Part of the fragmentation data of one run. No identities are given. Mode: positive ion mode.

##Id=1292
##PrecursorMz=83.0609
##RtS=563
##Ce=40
[62.1623,92] [63.9076,99]
[69.6555,100]

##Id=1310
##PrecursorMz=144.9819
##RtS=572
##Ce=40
[62.9298,23] [70.0560,8]
[98.0782,100] [121.9666,33]
[127.0760,24] [127.0862,6]

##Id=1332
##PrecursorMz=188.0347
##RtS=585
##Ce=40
[69.8130,36] [72.0779,26]
[78.2683,37] [78.3244,25]
[124.0366,84] [188.0341,100]

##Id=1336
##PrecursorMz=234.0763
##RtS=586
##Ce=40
[144.9928,92] [157.0788,21]
[226.1982,21] [234.0763,100]

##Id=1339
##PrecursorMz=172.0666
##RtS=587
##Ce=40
[60.0572,38] [77.0280,100]
[78.0369,33] [107.0659,15]
[138.8197,5] [154.0437,15]
[172.0677,19]

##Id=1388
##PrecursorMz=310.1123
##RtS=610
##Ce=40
[103.0755,13] [152.8286,14]
[183.1936,14] [217.1400,100]
[226.1921,14]

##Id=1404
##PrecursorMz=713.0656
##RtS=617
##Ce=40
[133.0576,47] [133.8377,45]
[179.0397,60] [221.9648,54]
[332.0523,54] [338.0500,100]
[340.0471,58] [418.1304,51]
[628.3300,63] [709.9488,77]

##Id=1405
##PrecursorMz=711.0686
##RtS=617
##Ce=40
[133.8453,33] [177.0437,93]
[179.0407,63] [283.0497,42]
[285.0471,56] [336.0518,43]
[338.0499,100] [340.0462,44]
[391.0536,46] [444.0561,76]

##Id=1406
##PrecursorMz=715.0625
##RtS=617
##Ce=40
[53.9194,41] [179.0406,63]
[327.9965,43] [338.0482,45]
[340.0463,100] [342.0436,88]
[389.4750,51] [405.1462,47]
[518.0240,43] [710.0562,66]

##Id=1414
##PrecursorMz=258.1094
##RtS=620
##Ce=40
[60.0816,12] [71.0741,5]
[86.0975,14] [98.9851,8]
[104.1073,100] [106.1184,5]
[125.0004,14] [226.1983,8]
[249.9636,6] [258.1090,35]

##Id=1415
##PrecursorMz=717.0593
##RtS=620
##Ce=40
[51.2887,68] [78.2674,82]
[92.5913,79] [186.9274,89]
[186.9447,79] [217.5397,72]
[241.6106,83] [279.5434,93]
[394.4887,100]

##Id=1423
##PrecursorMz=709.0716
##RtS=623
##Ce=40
[96.0825,48] [157.0784,57]
[177.0431,96] [220.7445,69]
[220.7655,100] [226.1899,67]
[334.3763,53] [336.0521,71]
[353.4239,56]

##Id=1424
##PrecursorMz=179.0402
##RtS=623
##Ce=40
[54.4240,81] [63.8206,79]
[66.7179,96] [81.1555,78]
[100.4872,100] [100.5324,96]
[103.6306,96] [112.1857,80]
[133.8436,93] [135.3811,94]

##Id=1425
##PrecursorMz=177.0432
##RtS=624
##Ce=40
[60.1620,100] [100.7378,93]
[126.5795,90] [135.8105,90]
[158.8465,88]

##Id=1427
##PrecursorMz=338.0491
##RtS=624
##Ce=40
[133.8370,88] [186.9423,80]
[226.1896,90] [260.9926,100]

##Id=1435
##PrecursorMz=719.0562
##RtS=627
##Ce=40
[83.0398,71] [133.8442,69]
[279.2619,91] [305.7941,78]
[463.7326,76] [478.4910,77]
[709.5387,100]

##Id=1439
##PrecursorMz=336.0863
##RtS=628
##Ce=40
[71.0734,19] [86.0969,35]
[104.1070,51] [176.9619,36]
[202.9761,56] [222.0316,23]
[222.0528,36] [268.2356,21]
[316.0146,17] [336.0871,100]

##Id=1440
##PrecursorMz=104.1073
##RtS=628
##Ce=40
[60.0815,43] [61.0453,3]
[67.3563,3] [78.2656,3]
[96.6367,3] [104.1073,100]

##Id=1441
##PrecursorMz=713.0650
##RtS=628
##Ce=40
[157.0766,76] [177.0430,86]
[179.0411,60] [285.0472,58]
[336.0527,73] [338.0496,100]
[340.0486,93] [393.0443,65]
[446.0547,63] [709.6255,80]

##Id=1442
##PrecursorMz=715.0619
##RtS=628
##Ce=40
[133.8480,35] [179.0399,40]
[285.0464,52] [287.0440,44]
[338.0509,38] [340.0457,100]
[342.0446,59] [448.0470,54]
[709.6138,46] [709.7370,36]

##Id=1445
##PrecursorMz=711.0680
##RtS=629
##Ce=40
[177.0435,67] [218.0983,100]
[283.0489,45] [285.0475,59]
[336.0531,53] [338.0500,97]
[340.0454,40] [391.0499,38]
[444.0558,33] [446.0493,34]

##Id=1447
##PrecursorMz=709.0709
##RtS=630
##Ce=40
[137.8204,69] [178.1927,75]
[186.9386,100] [226.1932,92]
[279.2439,94] [338.0490,90]

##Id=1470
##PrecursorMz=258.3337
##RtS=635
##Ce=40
[112.8441,67] [156.9686,85]
[157.0837,100] [217.1106,82]

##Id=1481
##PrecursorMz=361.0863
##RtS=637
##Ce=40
[71.0736,27] [86.0969,40]
[184.0733,20] [219.9611,58]
[279.2614,18] [284.0021,23]
[343.0766,43] [361.0859,100]

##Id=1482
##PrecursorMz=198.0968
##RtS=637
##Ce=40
[86.6889,100]

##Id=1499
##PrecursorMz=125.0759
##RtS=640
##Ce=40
[55.0330,2] [60.0573,87]
[78.0678,100] [89.0554,4]
[107.0657,24] [125.0757,3]

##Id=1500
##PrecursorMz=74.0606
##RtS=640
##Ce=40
[53.3827,3] [55.6583,4]
[56.0502,100] [57.0342,50]
[65.2621,4] [74.0606,72]

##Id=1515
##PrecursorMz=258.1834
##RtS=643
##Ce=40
[50.9620,14] [77.6668,15]
[217.6951,100]

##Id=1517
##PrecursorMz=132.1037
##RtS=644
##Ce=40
[50.4154,6] [69.8133,9]
[75.7515,7] [77.6472,8]
[87.3200,7] [88.4583,7]
[90.0555,100] [115.4065,9]

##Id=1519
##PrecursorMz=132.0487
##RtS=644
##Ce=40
[87.0558,4] [90.0554,100]
[114.0664,2]

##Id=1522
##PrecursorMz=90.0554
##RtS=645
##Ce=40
[66.0081,26] [72.0814,100]
[75.9733,23] [90.0552,36]

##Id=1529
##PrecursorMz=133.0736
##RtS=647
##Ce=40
[52.9782,11] [90.0555,59]
[91.0586,100]

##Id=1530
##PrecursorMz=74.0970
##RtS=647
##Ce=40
[56.0502,28] [57.0342,15]
[59.8396,3] [66.5348,3]
[69.8115,3] [74.0970,100]

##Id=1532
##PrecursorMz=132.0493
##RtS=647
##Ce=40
[87.0558,4] [90.0555,100]
[114.0662,2]

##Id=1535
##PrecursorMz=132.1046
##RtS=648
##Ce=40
[56.0849,7] [87.0560,11]
[90.0555,100]

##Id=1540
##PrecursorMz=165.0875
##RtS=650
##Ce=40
[60.0572,5] [88.0608,5]
[89.0685,16] [100.0559,11]
[102.0715,6] [118.0793,100]
[165.0877,35]

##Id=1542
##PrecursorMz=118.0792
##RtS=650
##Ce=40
[60.0571,21] [72.0814,12]
[76.9593,7] [89.0683,56]
[100.0563,37] [118.0793,100]

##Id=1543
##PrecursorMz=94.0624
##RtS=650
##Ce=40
[54.5177,68] [56.5484,68]
[58.0965,57] [59.4220,68]
[78.2374,60] [83.7773,83]
[94.0623,100]

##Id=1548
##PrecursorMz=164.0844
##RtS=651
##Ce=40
[82.9702,14] [88.0653,23]
[117.0745,100] [117.0828,64]
[118.0792,20] [164.0847,33]

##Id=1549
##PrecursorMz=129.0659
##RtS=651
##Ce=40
[69.6982,12] [83.0610,100]
[83.1745,14] [85.6305,12]
[88.3581,13] [90.3376,11]
[92.7732,14] [129.0662,26]

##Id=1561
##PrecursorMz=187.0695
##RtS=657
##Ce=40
[64.7580,15] [82.2870,16]
[93.5536,17] [100.5304,16]
[109.3237,18] [109.7701,15]
[115.4055,16] [151.1385,14]
[177.1801,15] [187.0695,100]

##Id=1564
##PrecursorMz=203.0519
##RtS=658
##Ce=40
[84.0811,16] [112.1121,18]
[129.1386,28] [140.0607,5]
[203.0523,100]

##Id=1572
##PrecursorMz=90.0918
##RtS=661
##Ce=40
[64.0904,3] [70.0661,10]
[72.0814,100] [90.0918,44]

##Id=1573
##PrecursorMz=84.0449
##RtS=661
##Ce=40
[56.0502,62] [63.6814,53]
[64.8729,45] [71.6682,52]
[74.1995,51] [84.0449,100]

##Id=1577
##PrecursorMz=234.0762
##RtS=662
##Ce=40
[112.0740,22] [133.8475,15]
[144.9928,61] [146.1400,18]
[218.7565,78] [226.1986,18]
[234.0769,100]

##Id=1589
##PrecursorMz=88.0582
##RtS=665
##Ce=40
[52.8087,4] [56.0128,6]
[59.0602,57] [62.6570,5]
[77.8399,4] [88.0584,100]

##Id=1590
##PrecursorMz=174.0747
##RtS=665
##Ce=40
[79.9337,11] [156.0643,100]
[157.0485,56] [174.0752,21]

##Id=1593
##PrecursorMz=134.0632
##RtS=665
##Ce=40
[59.9230,8] [87.0549,100]
[87.0746,24] [88.0585,29]
[134.0636,22]

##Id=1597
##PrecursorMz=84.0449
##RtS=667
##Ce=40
[53.8642,29] [57.0471,100]
[60.9839,25] [62.1200,31]
[65.0472,27] [76.7340,27]
[78.2686,26]

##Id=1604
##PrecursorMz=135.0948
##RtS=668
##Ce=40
[59.0602,9] [88.0583,100]
[89.0424,4]

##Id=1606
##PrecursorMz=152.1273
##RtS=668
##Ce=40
[59.0602,8] [88.0583,100]
[105.0846,5] [135.0666,78]

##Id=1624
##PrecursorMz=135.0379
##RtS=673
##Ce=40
[59.0602,9] [88.0583,100]
[89.0424,5] [106.0684,3]

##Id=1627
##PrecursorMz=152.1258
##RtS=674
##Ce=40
[59.0602,9] [88.0583,100]
[105.0846,6] [135.0666,84]

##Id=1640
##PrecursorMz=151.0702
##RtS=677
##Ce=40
[58.0568,13] [86.0516,100]
[87.0549,40] [88.0584,7]
[104.0620,29] [105.0656,2]
[133.0599,27] [134.0632,32]
[151.0704,8]

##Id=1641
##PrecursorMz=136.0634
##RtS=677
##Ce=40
[79.9900,5] [86.0937,6]
[89.0553,100] [99.0832,5]
[136.0633,25]

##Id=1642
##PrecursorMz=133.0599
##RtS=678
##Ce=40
[58.0569,7] [72.9035,3]
[86.0516,100] [87.0548,3]
[133.0602,15]

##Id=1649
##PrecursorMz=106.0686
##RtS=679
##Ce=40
[56.5485,6] [59.0602,63]
[81.5563,6] [87.5966,6]
[88.0583,100] [89.1817,7]

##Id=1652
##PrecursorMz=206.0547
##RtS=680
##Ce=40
[86.0969,26] [146.9816,100]
[164.9926,9] [206.0542,60]

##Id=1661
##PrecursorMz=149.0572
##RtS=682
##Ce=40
[51.2759,53] [80.5942,50]
[85.0422,61] [85.0482,100]
[87.5816,48] [91.3437,59]
[92.6066,52] [110.7240,51]

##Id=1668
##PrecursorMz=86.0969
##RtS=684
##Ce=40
[70.9737,29] [71.0736,84]
[86.0971,100]

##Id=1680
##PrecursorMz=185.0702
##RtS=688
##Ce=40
[60.0814,11] [61.0849,17]
[61.0879,4] [71.0736,6]
[72.0769,22] [87.1002,100]
[98.9846,49] [105.1108,5]
[124.9998,36] [126.0032,25]

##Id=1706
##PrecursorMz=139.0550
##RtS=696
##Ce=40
[57.5751,36] [77.0281,100]
[92.0468,70] [100.5276,41]

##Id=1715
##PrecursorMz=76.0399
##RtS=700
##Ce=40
[51.1579,16] [51.2047,15]
[58.0655,18] [62.3587,17]
[62.6573,19] [76.0399,100]

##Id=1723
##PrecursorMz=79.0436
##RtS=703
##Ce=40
[54.7620,100] [58.3421,97]
[66.5179,95] [69.6746,88]

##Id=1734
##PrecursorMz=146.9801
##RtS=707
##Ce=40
[64.9280,50] [84.0452,74]
[123.9645,100] [130.0503,39]

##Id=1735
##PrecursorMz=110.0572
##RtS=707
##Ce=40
[63.0489,100] [83.0609,13]
[92.0469,12] [93.0453,8]
[110.0576,5]

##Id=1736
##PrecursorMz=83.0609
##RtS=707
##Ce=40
[50.0747,54] [51.8617,52]
[69.6775,51] [76.3369,64]
[83.0612,100]

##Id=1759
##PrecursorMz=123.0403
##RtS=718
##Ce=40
[68.9940,17] [100.0247,88]
[118.0349,100]

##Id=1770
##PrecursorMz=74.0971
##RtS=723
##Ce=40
[52.2600,2] [74.0970,100]

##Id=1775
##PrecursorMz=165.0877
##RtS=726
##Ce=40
[60.0572,3] [88.0603,6]
[89.0684,23] [100.0561,10]
[102.0714,6] [118.0793,100]
[165.0877,33]

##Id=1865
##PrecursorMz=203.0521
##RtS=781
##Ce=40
[58.0659,11] [78.0048,10]
[84.0814,18] [112.1123,16]
[129.1387,37] [203.0521,100]

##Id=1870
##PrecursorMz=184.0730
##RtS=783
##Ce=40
[58.9070,12] [60.0814,16]
[75.0583,11] [86.0971,37]
[98.9840,14] [107.1264,12]
[125.0004,14] [156.9276,12]
[184.0724,100]

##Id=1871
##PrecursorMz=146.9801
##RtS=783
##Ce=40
[50.8404,21] [54.7300,21]
[58.9341,23] [64.9281,61]
[69.8127,24] [123.9645,100]

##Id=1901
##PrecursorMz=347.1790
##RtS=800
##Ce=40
[70.7212,68] [78.3991,66]
[91.6197,78] [100.5296,63]
[115.4071,79] [121.3309,64]
[133.8472,67] [134.7762,65]
[225.6961,100] [238.2802,63]

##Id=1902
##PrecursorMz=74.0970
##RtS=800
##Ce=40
[68.3762,3] [74.0970,100]

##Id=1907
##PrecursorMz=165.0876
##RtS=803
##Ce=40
[74.8978,4] [88.0605,5]
[89.0683,12] [100.0557,8]
[102.0713,6] [118.0080,5]
[118.0792,100] [133.8416,5]
[165.0882,31]

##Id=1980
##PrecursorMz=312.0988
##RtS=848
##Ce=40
[58.0395,15] [88.0582,45]
[128.9429,14] [135.0659,38]
[175.9083,14] [217.1053,100]
[236.0613,19] [279.2589,16]

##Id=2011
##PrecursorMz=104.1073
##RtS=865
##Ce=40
[58.0659,4] [60.0815,44]
[61.0196,3] [104.1073,100]

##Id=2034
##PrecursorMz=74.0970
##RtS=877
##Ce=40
[53.7386,1] [62.6569,2]
[66.4289,1] [74.0970,100]

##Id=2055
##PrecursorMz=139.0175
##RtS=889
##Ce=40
[56.9655,99] [60.1017,76]
[81.1068,72] [100.5313,100]
[104.1137,70] [108.6061,72]

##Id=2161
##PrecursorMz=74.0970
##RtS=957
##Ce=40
[55.7264,3] [61.6760,3]
[68.3089,3] [74.0970,100]

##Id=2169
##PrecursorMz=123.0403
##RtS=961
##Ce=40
[54.0513,11] [55.0551,13]
[100.0248,98] [103.9404,13]
[118.0353,100]

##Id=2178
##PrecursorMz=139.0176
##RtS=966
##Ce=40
[56.9657,82] [75.7816,57]
[90.6590,50] [92.1108,57]
[99.3604,53] [121.0396,100]

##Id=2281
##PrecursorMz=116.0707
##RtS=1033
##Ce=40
[56.2302,3] [70.0657,100]
[100.5314,3] [116.0707,12]

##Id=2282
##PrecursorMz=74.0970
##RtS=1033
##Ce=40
[66.3934,3] [72.4429,3]
[74.0970,100]

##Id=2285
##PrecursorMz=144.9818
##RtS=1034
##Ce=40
[51.0680,18] [62.9298,54]
[99.0630,19] [121.9664,100]
[142.0878,18]

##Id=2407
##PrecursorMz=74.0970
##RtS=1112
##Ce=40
[54.7932,3] [74.0970,100]

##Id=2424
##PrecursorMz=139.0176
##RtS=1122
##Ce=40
[56.9652,68] [75.1826,66]
[77.6676,58] [78.2678,60]
[78.3319,55] [88.3210,61]
[93.0450,61] [99.7892,53]
[121.0395,100] [134.5464,58]

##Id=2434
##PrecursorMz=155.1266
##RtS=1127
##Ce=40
[60.0576,9] [90.0950,100]
[97.9185,9] [102.0630,9]
[117.1447,9] [129.9720,9]
[137.1037,28]

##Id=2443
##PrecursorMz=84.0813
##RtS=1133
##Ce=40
[55.0550,6] [56.0503,24]
[67.0548,6] [84.0813,100]

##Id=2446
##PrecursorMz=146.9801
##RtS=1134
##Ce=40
[56.0502,5] [67.0548,2]
[84.0813,100] [130.0862,27]

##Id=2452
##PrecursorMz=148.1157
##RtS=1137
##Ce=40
[84.0810,24] [85.0847,100]
[116.9209,12] [131.0899,27]

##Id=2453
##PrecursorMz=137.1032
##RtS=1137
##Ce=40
[60.0572,9] [68.0749,8]
[77.0379,9] [88.0674,8]
[90.0950,100] [137.1037,24]

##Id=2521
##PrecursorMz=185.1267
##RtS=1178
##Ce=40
[64.0507,38] [75.0761,100]
[77.1015,18] [122.0842,33]
[140.9688,20] [185.1276,85]

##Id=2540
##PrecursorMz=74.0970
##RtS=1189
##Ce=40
[56.0196,3] [66.9969,3]
[74.0970,100]

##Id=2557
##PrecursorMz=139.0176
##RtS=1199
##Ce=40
[51.0526,100] [56.9655,94]
[70.0770,72] [88.0056,73]

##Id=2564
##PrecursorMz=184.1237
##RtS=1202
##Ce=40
[64.6553,99] [73.4097,96]
[87.8922,90] [92.2128,97]
[100.5305,98] [147.5688,98]
[169.2461,100]

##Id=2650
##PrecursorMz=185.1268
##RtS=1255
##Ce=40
[62.0691,19] [64.0508,51]
[75.0763,79] [95.9783,16]
[122.0842,23] [153.1887,18]
[158.8001,20] [185.1273,100]

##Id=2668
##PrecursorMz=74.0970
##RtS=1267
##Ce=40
[64.9775,3] [69.5705,3]
[74.0970,100]

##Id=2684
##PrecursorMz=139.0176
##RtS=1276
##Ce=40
[56.9654,73] [75.8849,60]
[120.1539,62] [121.0396,100]
[133.8440,65]

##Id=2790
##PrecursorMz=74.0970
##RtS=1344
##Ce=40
[54.0701,2] [58.8718,3]
[74.0971,100]

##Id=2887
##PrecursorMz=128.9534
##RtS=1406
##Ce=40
[62.9824,34] [71.0699,18]
[77.9625,18] [112.0996,24]
[128.9536,100]

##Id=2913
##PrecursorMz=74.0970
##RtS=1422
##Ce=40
[58.7828,2] [61.2832,3]
[68.2198,3] [74.0970,100]

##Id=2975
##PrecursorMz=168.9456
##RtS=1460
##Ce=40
[55.4186,4] [55.4739,5]
[57.4362,4] [62.9825,6]
[78.2665,5] [88.8451,4]
[91.4189,4] [109.4393,5]
[114.0267,4] [128.9536,100]

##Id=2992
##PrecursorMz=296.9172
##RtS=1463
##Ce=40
[128.9534,100] [133.8491,19]
[217.0050,59] [217.0314,88]
[234.9182,46]

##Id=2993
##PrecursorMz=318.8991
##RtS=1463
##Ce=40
[62.9825,6] [69.9725,4]
[128.9536,100] [137.1761,4]
[216.2090,29] [234.9169,10]
[274.9099,62] [279.2639,4]
[297.3489,4] [306.9780,4]

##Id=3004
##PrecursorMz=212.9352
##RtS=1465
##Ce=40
[85.1474,54] [88.3569,57]
[100.5324,73] [128.9534,100]
[182.3600,51] [186.9342,67]

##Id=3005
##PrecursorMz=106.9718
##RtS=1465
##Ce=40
[62.9726,92] [79.1229,95]
[79.4982,98] [96.1971,100]

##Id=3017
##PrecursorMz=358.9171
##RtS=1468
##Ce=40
[128.9533,100] [226.1971,92]
[234.9166,75]

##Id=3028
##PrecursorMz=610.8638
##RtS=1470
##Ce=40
[73.7888,19] [78.2666,19]
[128.9536,40] [132.5971,17]
[133.8383,20] [145.3713,21]
[218.3093,100] [380.8729,59]

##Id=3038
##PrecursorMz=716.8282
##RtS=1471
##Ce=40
[62.9823,7] [92.9487,6]
[128.9537,100] [446.8477,12]
[486.8396,86] [499.8284,54]
[512.8119,6] [530.8236,34]
[628.3353,8]

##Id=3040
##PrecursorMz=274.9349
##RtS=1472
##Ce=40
[98.0362,4] [128.9536,100]
[214.8923,59] [234.9173,7]

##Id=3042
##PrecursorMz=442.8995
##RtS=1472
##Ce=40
[52.3485,14] [64.9904,13]
[69.6152,14] [87.4532,13]
[201.6621,15] [215.6308,58]
[215.6575,100] [279.2492,15]

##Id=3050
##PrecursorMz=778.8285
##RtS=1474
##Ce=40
[128.9536,69] [256.2568,12]
[348.2595,13] [353.4157,15]
[446.8455,18] [486.8368,100]
[530.8290,55] [628.3048,17]
[709.7445,19]

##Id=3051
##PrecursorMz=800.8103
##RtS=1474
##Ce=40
[54.9844,6] [62.9820,8]
[128.9536,59] [133.8403,6]
[140.0009,5] [186.9331,6]
[387.3877,6] [552.8100,100]
[599.2013,5] [638.3750,6]

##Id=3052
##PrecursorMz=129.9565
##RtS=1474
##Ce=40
[51.7851,7] [56.2130,7]
[62.9823,34] [69.8142,8]
[129.9569,100]

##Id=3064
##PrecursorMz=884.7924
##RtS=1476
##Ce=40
[58.9353,22] [128.9538,100]
[157.0799,26] [186.9410,39]
[592.8013,68] [605.7923,59]
[628.3538,24] [636.7841,47]
[710.7274,33] [746.1440,21]

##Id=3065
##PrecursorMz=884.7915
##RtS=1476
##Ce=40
[78.1134,21] [128.9533,100]
[158.9541,21] [201.1839,21]
[279.2521,26] [307.7566,28]
[605.7899,64] [636.7932,48]
[710.2961,45]

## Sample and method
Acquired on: Thermo Q Exactive Orbitrap
Run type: medium control
Material: DMEM with 10% fetal bovine serum
Run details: chromatography: HILIC; SeQuant ZIC-pHILIC 5um polymer, 150x2.1mm; group: +DON
Project: Identifying a tryptophan derivative in hydrogen peroxide-treated cell culture medium
Repository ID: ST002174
